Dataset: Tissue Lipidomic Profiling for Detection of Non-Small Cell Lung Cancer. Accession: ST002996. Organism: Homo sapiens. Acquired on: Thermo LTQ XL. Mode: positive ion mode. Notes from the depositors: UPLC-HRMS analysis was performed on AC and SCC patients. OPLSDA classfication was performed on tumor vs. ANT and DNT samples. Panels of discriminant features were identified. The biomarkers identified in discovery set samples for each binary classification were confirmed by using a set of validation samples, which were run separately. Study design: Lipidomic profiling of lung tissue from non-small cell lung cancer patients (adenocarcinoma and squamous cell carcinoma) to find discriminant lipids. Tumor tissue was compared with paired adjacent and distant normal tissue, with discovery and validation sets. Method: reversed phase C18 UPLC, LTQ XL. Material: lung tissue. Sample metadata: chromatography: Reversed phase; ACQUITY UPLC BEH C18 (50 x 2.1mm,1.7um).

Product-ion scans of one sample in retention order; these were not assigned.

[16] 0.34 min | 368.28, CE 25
strong (>30%): 99.1034 197.2163 199.0661 199.0765 201.7694 283.7574 336.7016 337.1185 358.1106
medium (5-30%): 90.9957 129.8887 176.0069 206.7867 278.2207 296.2925

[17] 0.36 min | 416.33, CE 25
strong (>30%): 197.2204 199.0771 283.7578
medium (5-30%): 114.9480 171.0822 180.1293 212.9831 220.7594 249.8445 266.2519 294.0551 373.8548

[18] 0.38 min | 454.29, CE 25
strong (>30%): 132.0773 135.1399 144.9886 144.9915 197.2227 199.0775 203.8520 257.2768 281.6930 283.7581 312.6834 322.2040 346.7163 356.8904 408.3057 428.4125 450.6820

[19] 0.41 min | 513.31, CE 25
strong (>30%): 197.2188 199.0812 283.7579 332.3189 383.8466
medium (5-30%): 183.8063 241.0398 342.4105 343.8615 358.7845 380.3121 480.5054

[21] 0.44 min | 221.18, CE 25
strong (>30%): 135.0948 179.0139 193.0657 197.2210 199.0830
medium (5-30%): 57.9500 92.0464 112.0366 120.0823 134.1434 157.0683 179.0223

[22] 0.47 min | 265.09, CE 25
strong (>30%): 222.9616
medium (5-30%): 247.2429
weak (<5%): 197.2163 199.0772

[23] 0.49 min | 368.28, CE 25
strong (>30%): 122.0317 197.2162 199.0834 283.7577 336.9592
medium (5-30%): 134.9705 155.0309 156.1275 157.9571 161.8947 191.2408 244.2383 296.9303 308.2473 344.7971

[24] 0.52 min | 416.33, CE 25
strong (>30%): 398.2399
medium (5-30%): 129.1019 133.0862 159.0177 188.8530 197.2137 199.0828 260.1964 283.7572 288.2060 359.1084
weak (<5%): 190.1193 223.2353 229.8526 279.0276 380.2291 408.3876

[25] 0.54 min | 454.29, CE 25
strong (>30%): 197.2167 199.0819 283.7575
medium (5-30%): 118.0995 122.0159 124.1002 124.1195 136.8555 142.8233 163.2025 278.0390 329.8718 353.8850 364.4429 387.9986

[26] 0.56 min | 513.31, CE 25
strong (>30%): 161.1235 197.2156 197.9039 199.0833 209.1145 236.7454 283.7588 364.6692 477.3998
medium (5-30%): 177.0509 231.8545

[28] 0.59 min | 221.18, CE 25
strong (>30%): 104.1068 204.1389
medium (5-30%): 154.8765 160.0548 175.0870 177.0253 178.0648 197.2155 199.0777 204.0434
weak (<5%): 71.8853 90.9326 94.0138 127.0752 135.1129 169.9887 187.9844 207.1801

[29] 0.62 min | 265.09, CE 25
strong (>30%): 96.1039 112.8956 116.1442 197.2124 199.0835 260.1715
medium (5-30%): 68.9531 71.9018 80.0897 86.9726 103.9256 123.8693 142.9407 155.0555 158.1814 169.8911
